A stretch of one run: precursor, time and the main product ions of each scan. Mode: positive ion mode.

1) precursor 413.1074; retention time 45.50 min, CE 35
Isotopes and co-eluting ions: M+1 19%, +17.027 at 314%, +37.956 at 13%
(145.1709 8)
(181.1086 14)
(249.0728 21)
(251.1969 8)
(280.9843 12)
(287.2076 18)
(308.1102 10)
(327.2183 18)
(331.1089 10)
(335.0125 30)
(339.1819 13)
(352.6635 27)
(369.0590 89)
(370.2802 34)
(384.1674 8)
(385.4068 10)
(394.2920 54)
(394.9207 100)

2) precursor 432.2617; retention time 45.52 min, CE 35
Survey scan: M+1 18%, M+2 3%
(234.9822 3)
(355.0553 2)
(397.0187 100)

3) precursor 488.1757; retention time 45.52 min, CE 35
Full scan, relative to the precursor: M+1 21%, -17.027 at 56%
(163.1380 9)
(190.8967 5)
(235.9793 3)
(239.1402 4)
(278.9196 10)
(288.8516 25)
(306.9180 53)
(309.0692 3)
(326.0133 4)
(402.2615 12)
(441.9496 3)
(443.2722 4)
(444.0547 3)
(453.2103 3)
(456.0084 4)
(469.7279 25)
(470.5421 100)
(471.5391 3)

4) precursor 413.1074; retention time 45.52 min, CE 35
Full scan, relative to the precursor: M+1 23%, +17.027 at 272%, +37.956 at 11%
(138.9982 11)
(163.1905 10)
(212.0053 26)
(221.9844 21)
(225.8256 20)
(279.3207 16)
(324.2182 12)
(336.1710 26)
(349.1789 12)
(350.9061 10)
(353.0168 27)
(354.0805 15)
(355.3754 15)
(369.3994 14)
(377.1790 27)
(382.7379 10)
(385.2358 12)
(395.2688 100)

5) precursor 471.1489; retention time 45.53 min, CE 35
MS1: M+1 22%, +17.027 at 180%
(205.0333 19)
(223.1328 100)
(287.2862 5)
(307.1208 4)
(309.0667 7)
(333.2297 4)
(380.0124 5)
(385.3492 15)
(389.1840 7)
(389.8916 4)
(424.3237 4)
(425.3608 5)
(426.0873 10)
(427.2732 56)
(443.2322 5)
(452.1328 9)
(453.1490 41)
(457.1979 4)

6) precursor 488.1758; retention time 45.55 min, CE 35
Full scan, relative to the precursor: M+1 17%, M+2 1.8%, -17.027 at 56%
(162.8571 12)
(190.7867 8)
(235.0603 14)
(236.1416 7)
(278.8529 18)
(288.3252 8)
(288.9294 33)
(294.9569 9)
(306.9616 71)
(323.0310 10)
(335.0028 8)
(341.1987 5)
(385.2155 7)
(402.1379 9)
(441.0793 10)
(444.4567 8)
(470.0485 100)
(470.7186 73)

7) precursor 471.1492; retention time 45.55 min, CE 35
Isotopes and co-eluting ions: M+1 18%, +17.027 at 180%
(143.1708 8)
(161.0747 8)
(162.8679 12)
(204.9809 51)
(223.1815 100)
(287.2370 8)
(289.1286 12)
(291.0547 10)
(309.1565 32)
(380.1636 14)
(385.2566 17)
(389.1197 7)
(409.1829 13)
(427.1533 90)
(448.0696 9)
(452.8410 34)
(453.5353 33)
(462.0869 11)

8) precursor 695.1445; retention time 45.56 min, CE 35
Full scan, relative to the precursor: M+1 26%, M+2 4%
(271.0703 11)
(272.1039 9)
(302.1682 5)
(317.1060 100)
(479.0405 6)
(520.2248 3)
(521.1141 4)
(565.0969 43)
(610.3021 5)
(611.1057 8)

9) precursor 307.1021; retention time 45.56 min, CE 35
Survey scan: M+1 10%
(109.0683 6)
(126.9749 35)
(144.9523 8)
(162.8509 6)
(186.9344 25)
(204.9247 100)
(219.0323 2)
(234.2395 2)
(253.0558 2)
(261.1076 5)
(270.9560 29)
(279.0677 6)
(289.0599 74)
(292.2454 8)

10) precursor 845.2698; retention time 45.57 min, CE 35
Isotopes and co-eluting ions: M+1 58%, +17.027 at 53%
(301.0623 76)
(308.9789 12)
(391.1179 12)
(407.1232 14)
(433.2073 11)
(490.3320 12)
(521.4196 25)
(549.2642 49)
(551.0261 100)
(597.2602 11)
(665.0356 11)
(669.5920 16)
(681.5746 29)
(682.7335 99)
(683.4022 75)
(801.1929 22)
(826.7178 19)
(827.4186 99)

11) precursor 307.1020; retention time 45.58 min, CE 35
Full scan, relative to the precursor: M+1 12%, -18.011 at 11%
(105.0974 3)
(109.0111 6)
(126.9174 51)
(144.8859 11)
(162.9212 10)
(187.0518 26)
(196.9018 2)
(203.1232 9)
(205.0098 84)
(208.9016 2)
(243.1569 2)
(247.1995 6)
(252.9884 6)
(262.8923 7)
(265.2511 5)
(270.9109 27)
(279.2942 14)
(289.0748 100)

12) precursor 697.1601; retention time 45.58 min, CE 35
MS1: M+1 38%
(271.1597 4)
(272.1073 3)
(302.1532 5)
(317.1234 100)
(479.1687 5)
(521.1462 4)
(564.4625 3)
(565.0943 39)
(610.3391 2)
(611.1485 8)

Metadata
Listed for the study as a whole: Petroselinum crispum, blank sample
Acquired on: LTQ-FT (Thermo Fisher Scientific)
Run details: treatment: greenhouse grown; cultivar: Paramount; organism: Petroselinum crispum; tissue: shoot
Data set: LC-MS analysis of parsley
